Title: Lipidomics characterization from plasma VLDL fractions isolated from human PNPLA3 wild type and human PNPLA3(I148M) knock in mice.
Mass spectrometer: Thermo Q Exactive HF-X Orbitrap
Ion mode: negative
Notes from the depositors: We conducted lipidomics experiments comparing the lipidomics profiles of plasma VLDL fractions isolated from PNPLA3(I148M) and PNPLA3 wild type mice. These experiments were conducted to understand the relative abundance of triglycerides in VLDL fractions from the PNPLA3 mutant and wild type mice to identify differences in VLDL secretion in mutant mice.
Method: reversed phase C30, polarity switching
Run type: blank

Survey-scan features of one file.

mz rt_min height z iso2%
267.011 24.64 1.0e5 - -
230.098 24.65 1.6e5 - -
401.326 24.65 1.5e5 - -
908.912 24.65 1.5e5 - -
595.530 24.65 1.5e5 - -
857.908 24.65 1.3e5 - -
656.948 24.65 1.3e5 - -
1173.994 24.65 1.3e5 - -
385.135 24.65 1.2e5 - -
250.981 24.65 1.1e5 - -
361.148 24.65 1.1e5 - -
229.916 24.65 9.8e4 - -
224.864 24.67 2.5e5 - -
963.971 24.67 2.3e5 - -
278.111 24.67 1.6e5 - -
508.894 24.67 1.5e5 - -
460.892 24.67 1.3e5 - -
1100.979 24.67 1.2e5 - -
262.990 24.68 1.2e5 - -
249.213 24.70 2.2e5 - -
229.050 24.70 1.7e5 - -
1200.025 24.70 1.6e5 - -
504.877 24.70 1.3e5 - -
253.089 24.70 1.3e5 - -
341.158 24.70 1.1e5 - -
426.951 24.71 1.6e5 - -
448.969 24.71 1.4e5 - -
427.157 24.71 1.4e5 - -
470.913 24.71 1.4e5 - -
282.098 24.71 1.3e5 - -
992.001 24.71 1.3e5 - -
494.971 24.71 1.3e5 - -
1172.995 24.73 2.0e5 - -
843.893 24.73 1.5e5 - -
367.907 24.73 1.4e5 - -
833.829 24.73 1.4e5 - -
530.470 24.73 1.4e5 - -
961.956 24.73 1.3e5 - -
788.833 24.73 1.2e5 - -
200.919 24.73 1.1e5 - -
794.769 24.74 2.0e5 - -
975.969 24.74 1.9e5 - -
1007.996 24.74 1.5e5 - -
1143.962 24.74 1.2e5 - -
313.047 24.76 1.3e5 - -
315.142 24.76 1.3e5 - -
498.443 24.76 1.3e5 - -
426.985 24.77 1.7e5 - -
567.498 24.77 1.5e5 - -
876.886 24.77 1.3e5 - -
693.680 24.77 1.2e5 - -
959.975 24.77 1.1e5 - -
342.053 24.77 9.2e4 - -
249.219 24.78 1.7e5 - -
1028.076 24.78 1.6e5 - -
1184.072 24.78 1.4e5 - -
584.842 24.78 1.3e5 - -
215.128 24.78 1.2e5 - -
485.162 24.78 1.1e5 - -
294.953 24.80 1.3e5 - -
1239.133 24.81 1.5e5 - -
386.130 24.81 1.4e5 - -
204.970 24.81 1.4e5 - -
719.588 24.83 1.9e5 - -
931.945 24.83 1.7e5 - -
1229.055 24.83 1.7e5 - -
284.943 24.83 1.4e5 - -
373.295 24.83 1.4e5 - -
460.893 24.83 1.3e5 - -
344.091 24.83 1.2e5 - -
300.976 24.83 1.2e5 - -
905.891 24.84 1.6e5 - -
229.051 24.84 1.5e5 - -
250.160 24.84 1.4e5 - -
244.107 24.84 1.3e5 - -
936.945 24.84 1.3e5 - -
586.534 24.84 1.3e5 - -
508.868 24.84 1.2e5 - -
540.834 24.84 9.3e4 - -
494.853 24.84 9.1e4 - -
314.109 24.86 1.6e5 - -
1171.992 24.86 1.4e5 - -
490.859 24.86 1.4e5 - -
282.943 24.86 1.2e5 - -
706.718 24.87 2.1e5 - -
399.960 24.87 1.5e5 - -
763.606 24.87 1.4e5 - -
748.622 24.87 1.3e5 - -
345.983 24.87 1.2e5 - -
282.098 24.87 1.1e5 - -
961.955 24.87 1.0e5 - -
542.856 24.89 1.7e5 - -
757.648 24.90 2.0e5 - -
514.922 24.90 1.8e5 - -
837.818 24.90 1.7e5 - -
774.817 24.90 1.1e5 - -
315.082 24.90 1.0e5 - -
727.601 24.93 2.2e5 1 -
246.978 24.93 1.7e5 - -
427.157 24.93 1.2e5 - -
375.164 24.93 1.1e5 - -
218.861 24.93 1.0e5 - -
1266.158 24.93 9.5e4 - -
455.152 24.94 2.0e5 - -
249.150 24.94 1.9e5 - -
245.989 24.94 1.5e5 - -
248.830 24.94 1.2e5 - -
992.002 24.96 1.6e5 - -
506.872 24.96 1.5e5 - -
642.598 24.96 1.4e5 - -
1007.998 24.96 1.2e5 - -
498.443 24.96 9.9e4 - -
467.949 24.96 9.2e4 - -
1171.994 24.97 1.9e5 1 -
539.468 24.97 1.8e5 - -
384.949 24.97 1.4e5 - -
979.967 24.97 1.3e5 - -
286.116 24.97 1.2e5 - -
469.427 24.99 1.9e5 - -
877.859 24.99 1.9e5 - -
1042.917 24.99 1.7e5 - -
229.037 24.99 1.7e5 - -
239.129 24.99 1.6e5 - -
426.404 24.99 1.6e5 - -
249.213 24.99 1.4e5 - -
201.113 24.99 1.3e5 - -
639.562 24.99 1.2e5 - -
614.567 24.99 1.1e5 - -
511.455 24.99 1.1e5 - -
383.353 25.00 1.9e5 - -
1015.065 25.00 1.9e5 - -
933.923 25.00 1.4e5 - -
906.893 25.00 1.4e5 - -
472.912 25.00 1.3e5 - -
637.596 25.02 2.0e5 - -
963.970 25.02 1.9e5 - -
1012.876 25.02 1.6e5 - -
522.911 25.02 1.3e5 - -
519.919 25.02 9.8e4 - -
285.968 25.03 1.4e5 - -
792.791 25.04 2.0e5 - -
854.962 25.04 1.8e5 - -
247.980 25.04 1.6e5 - -
1156.039 25.04 1.5e5 - -
665.628 25.04 1.5e5 - -
685.590 25.04 1.5e5 - -
1266.987 25.04 1.1e5 - -
739.711 25.04 1.0e5 - -
490.963 25.06 1.2e5 - -
510.882 25.06 1.2e5 - -
282.098 25.06 1.1e5 - -
470.914 25.06 1.1e5 - -
249.010 25.07 2.3e5 - -
500.907 25.07 2.0e5 - -
249.220 25.07 1.9e5 - -
213.099 25.07 1.7e5 - -
508.869 25.07 1.6e5 - -
511.437 25.07 1.5e5 - -
262.124 25.07 1.3e5 - -
1228.054 25.09 1.6e5 - -
610.568 25.09 1.5e5 - -
247.795 25.09 1.4e5 - -
204.970 25.09 1.3e5 - -
829.876 25.09 1.1e5 - -
472.912 25.09 1.0e5 - -
757.648 25.10 1.9e5 - -
744.600 25.10 1.9e5 - -
466.945 25.10 1.6e5 - -
456.414 25.10 1.4e5 - -
582.537 25.10 1.4e5 - -
460.892 25.10 1.3e5 - -
993.006 25.10 1.3e5 - -
727.650 25.10 1.3e5 - -
875.881 25.12 2.3e5 - -
514.922 25.12 1.9e5 - -
1041.912 25.12 1.7e5 - -
1014.061 25.12 1.7e5 - -
294.179 25.12 1.6e5 - -
456.898 25.12 1.5e5 - -
933.923 25.12 1.5e5 - -
1143.962 25.12 1.4e5 - -
490.858 25.12 1.2e5 - -
315.082 25.12 1.2e5 - -
948.941 25.13 1.9e5 - -
637.618 25.13 1.8e5 - -
976.973 25.13 1.3e5 - -
650.655 25.15 2.0e5 - -
902.938 25.15 1.8e5 - -
458.895 25.15 1.8e5 - -
843.893 25.15 1.8e5 - -
987.033 25.15 1.7e5 - -
719.588 25.15 1.6e5 - -
345.264 25.15 1.4e5 - -
1165.987 25.16 2.0e5 - -
543.488 25.16 1.7e5 - -
1229.056 25.16 1.5e5 - -
715.614 25.16 1.2e5 - -
367.907 25.17 1.9e5 - -
506.872 25.17 1.6e5 - -
472.937 25.17 1.5e5 - -
